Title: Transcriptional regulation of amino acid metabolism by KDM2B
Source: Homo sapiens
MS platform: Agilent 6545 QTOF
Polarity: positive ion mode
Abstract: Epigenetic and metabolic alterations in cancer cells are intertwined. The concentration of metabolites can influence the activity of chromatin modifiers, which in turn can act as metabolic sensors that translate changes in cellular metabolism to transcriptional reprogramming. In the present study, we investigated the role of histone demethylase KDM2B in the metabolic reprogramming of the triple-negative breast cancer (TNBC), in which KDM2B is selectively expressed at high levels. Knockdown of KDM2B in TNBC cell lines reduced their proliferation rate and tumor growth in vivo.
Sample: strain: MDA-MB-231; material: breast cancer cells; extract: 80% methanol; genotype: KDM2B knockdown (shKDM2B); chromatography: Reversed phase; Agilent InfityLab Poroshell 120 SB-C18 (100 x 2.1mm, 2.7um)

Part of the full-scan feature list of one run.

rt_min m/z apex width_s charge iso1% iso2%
18.10 506.420 3.9e5 46 - - -
18.10 862.753 3.5e5 44 - - -
18.10 435.336 3.3e5 31 - - -
18.11 408.367 5.1e5 13 - - -
18.11 231.213 2.3e5 47 - - -
18.11 229.055 1.6e5 43 - - -
18.13 476.412 1.3e6 47 - - -
18.13 452.393 1.2e6 13 1 23 -
18.13 708.595 6.0e5 30 - - -
18.13 86.097 5.5e5 95 - - -
18.13 550.627 3.0e5 8 1 43 -
18.13 568.499 2.8e5 48 1 20 -
18.13 628.194 2.6e5 5 1 64 43
18.13 269.247 2.6e5 8 - - -
18.13 461.361 2.1e5 38 - - -
18.13 286.273 2.0e5 5 - - -
18.13 437.223 1.6e5 9 - - -
18.14 479.392 5.4e5 20 1 21 -
18.14 523.420 3.2e5 7 - - -
18.14 410.388 2.1e5 75 - - -
18.14 108.081 1.6e5 170 - - -
18.14 590.558 1.6e5 22 - - -
18.15 123.047 5.0e5 47 - - -
18.16 628.497 8.8e5 8 1 38 -
18.16 504.442 2.5e5 44 1 40 -
18.16 666.533 1.8e5 38 - - -
18.17 354.335 5.7e5 5 - - -
18.18 548.487 2.2e5 45 - - -
18.18 716.552 2.0e5 6 - - -
18.18 630.565 1.7e5 30 - - -
18.18 482.368 1.6e5 26 - - -
18.19 707.604 4.1e5 50 - - -
18.19 117.091 2.1e5 47 - - -
18.19 406.303 1.7e5 13 - - -
18.21 94.065 3.0e5 222 - - -
18.22 593.596 1.2e6 71 1 44 13
18.22 349.258 6.4e5 16 1 19 -
18.22 638.654 2.0e5 38 - - -
18.23 318.299 2.7e5 6 - - -
18.23 593.440 2.5e5 6 2 57 -
